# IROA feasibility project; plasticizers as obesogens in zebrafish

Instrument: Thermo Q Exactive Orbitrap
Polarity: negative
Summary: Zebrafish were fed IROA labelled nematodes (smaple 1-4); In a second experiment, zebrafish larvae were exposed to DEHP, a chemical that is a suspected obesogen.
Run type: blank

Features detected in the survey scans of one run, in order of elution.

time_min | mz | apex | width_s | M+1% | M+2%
14.76 | 157.052 | 7.3e3 | 4 | - | -
14.76 | 148.052 | 6.8e3 | 1 | - | -
14.76 | 163.063 | 6.6e3 | 1 | - | -
14.76 | 297.186 | 6.4e3 | 2 | - | -
14.76 | 171.067 | 4.5e3 | 2 | - | -
14.77 | 877.220 | 7.5e3 | 18 | - | -
14.78 | 867.191 | 4.9e3 | 9 | - | -
14.78 | 828.566 | 3.5e4 | 127 | - | -
14.78 | 144.031 | 5.5e3 | 1 | - | -
14.80 | 893.409 | 6.3e3 | 13 | - | -
14.80 | 113.017 | 4.9e3 | 19 | - | -
14.81 | 91.030 | 1.1e4 | 11 | - | -
14.81 | 269.213 | 7.3e3 | 2 | - | -
14.81 | 92.025 | 2.9e4 | 5 | - | -
14.81 | 630.886 | 5.2e3 | 2 | - | -
14.81 | 93.020 | 5.0e3 | 1 | - | -
14.82 | 241.055 | 2.9e4 | 3 | 8 | -
14.82 | 497.092 | 2.2e4 | 2 | 31 | 44
14.82 | 507.122 | 1.5e4 | 3 | 51 | 41
14.82 | 166.040 | 8.3e3 | 2 | - | -
14.82 | 145.052 | 7.5e3 | 5 | - | -
14.82 | 285.065 | 8.0e3 | 2 | - | -
14.82 | 878.219 | 7.4e3 | 17 | - | -
14.82 | 107.044 | 6.8e3 | 5 | - | -
14.82 | 211.046 | 5.5e3 | 3 | - | -
14.83 | 167.037 | 5.9e3 | 3 | - | -
14.83 | 224.028 | 5.9e3 | 3 | - | -
14.83 | 91.022 | 5.8e3 | 4 | - | -
14.84 | 345.185 | 1.6e4 | 2 | 26 | -
14.84 | 879.220 | 6.0e3 | 11 | - | -
14.84 | 311.201 | 1.8e4 | 2 | 25 | -
14.84 | 893.397 | 6.0e3 | 1 | - | -
14.84 | 269.131 | 5.0e3 | 4 | - | -
14.85 | 105.046 | 5.6e3 | 2 | - | -
14.85 | 142.041 | 5.3e3 | 7 | - | -
14.86 | 854.578 | 6.9e3 | 23 | - | -
14.86 | 297.244 | 4.9e3 | 3 | - | -
14.87 | 500.213 | 6.0e3 | 2 | - | -
14.87 | 364.877 | 7.0e3 | 27 | - | -
14.87 | 293.177 | 5.8e3 | 15 | - | -
14.87 | 896.558 | 4.9e3 | 2 | - | -
14.88 | 122.036 | 6.1e3 | 1 | - | -
14.88 | 163.063 | 4.7e3 | 1 | - | -
14.89 | 222.850 | 5.9e3 | 2 | - | -
14.89 | 444.892 | 5.6e3 | 3 | - | -
14.90 | 299.260 | 8.3e3 | 3 | - | -
14.90 | 240.911 | 5.0e3 | 3 | - | -
14.94 | 121.029 | 6.1e3 | 2 | - | -
14.94 | 128.878 | 5.0e3 | 1 | - | -
14.95 | 108.020 | 4.7e3 | 2 | - | -
14.95 | 176.843 | 5.6e3 | 4 | - | -
14.96 | 249.149 | 1.0e4 | 3 | - | -
14.97 | 297.244 | 1.4e4 | 2 | 15 | -
14.98 | 168.989 | 5.0e3 | 2 | - | -
15.00 | 925.384 | 6.5e3 | 5 | - | -
15.00 | 164.836 | 5.5e3 | 6 | - | -
15.01 | 87.008 | 6.0e3 | 3 | - | -
15.01 | 92.025 | 3.5e4 | 9 | - | -
15.01 | 432.865 | 6.3e3 | 1 | - | -
15.01 | 481.104 | 6.3e3 | 6 | - | -
15.02 | 148.052 | 5.8e3 | 1 | - | -
15.02 | 759.050 | 9.4e3 | 2 | - | -
15.03 | 731.030 | 7.4e3 | 2 | - | -
15.03 | 741.059 | 1.2e4 | 2 | - | -
15.03 | 818.535 | 5.1e3 | 5 | - | -
15.04 | 758.049 | 1.8e4 | 3 | - | -
15.04 | 124.052 | 7.0e3 | 4 | - | -
15.06 | 163.063 | 5.6e3 | 3 | - | -
15.09 | 299.260 | 6.0e3 | 1 | - | -
15.09 | 121.030 | 5.7e3 | 4 | - | -
15.09 | 142.982 | 5.5e3 | 7 | - | -
15.09 | 92.928 | 9.1e3 | 17 | - | -
15.09 | 157.012 | 5.1e3 | 3 | - | -
15.10 | 92.025 | 3.2e4 | 7 | - | -
15.10 | 271.228 | 1.6e4 | 3 | 14 | -
15.10 | 297.244 | 1.2e4 | 3 | 12 | -
15.11 | 93.020 | 5.5e3 | 2 | - | -
15.11 | 91.030 | 1.1e4 | 10 | - | -
15.12 | 220.853 | 7.1e3 | 20 | - | -
15.13 | 269.213 | 1.2e4 | 3 | - | -
15.15 | 512.879 | 4.7e3 | 2 | - | -
15.16 | 164.957 | 4.7e3 | 2 | - | -
15.18 | 80.974 | 1.2e4 | 39 | - | -
15.18 | 344.280 | 6.9e3 | 2 | - | -
15.18 | 501.207 | 6.2e3 | 2 | - | -
15.20 | 854.590 | 6.0e3 | 2 | - | -
15.20 | 264.161 | 5.9e3 | 3 | - | -
15.21 | 124.052 | 1.2e4 | 4 | - | -
15.21 | 107.044 | 1.1e4 | 4 | - | -
15.21 | 96.960 | 6.0e3 | 11 | - | -
15.21 | 84.990 | 5.9e3 | 2 | - | -
15.21 | 149.047 | 5.0e3 | 1 | - | -
15.21 | 125.036 | 4.7e3 | 3 | - | -
15.22 | 91.030 | 1.3e4 | 7 | - | -
15.23 | 91.021 | 4.9e3 | 11 | - | -
15.23 | 297.244 | 6.0e3 | 2 | - | -
15.23 | 123.902 | 5.6e3 | 3 | - | -
15.24 | 163.063 | 9.2e3 | 2 | - | -
15.24 | 148.052 | 8.0e3 | 2 | - | -
15.24 | 962.538 | 5.3e3 | 6 | - | -
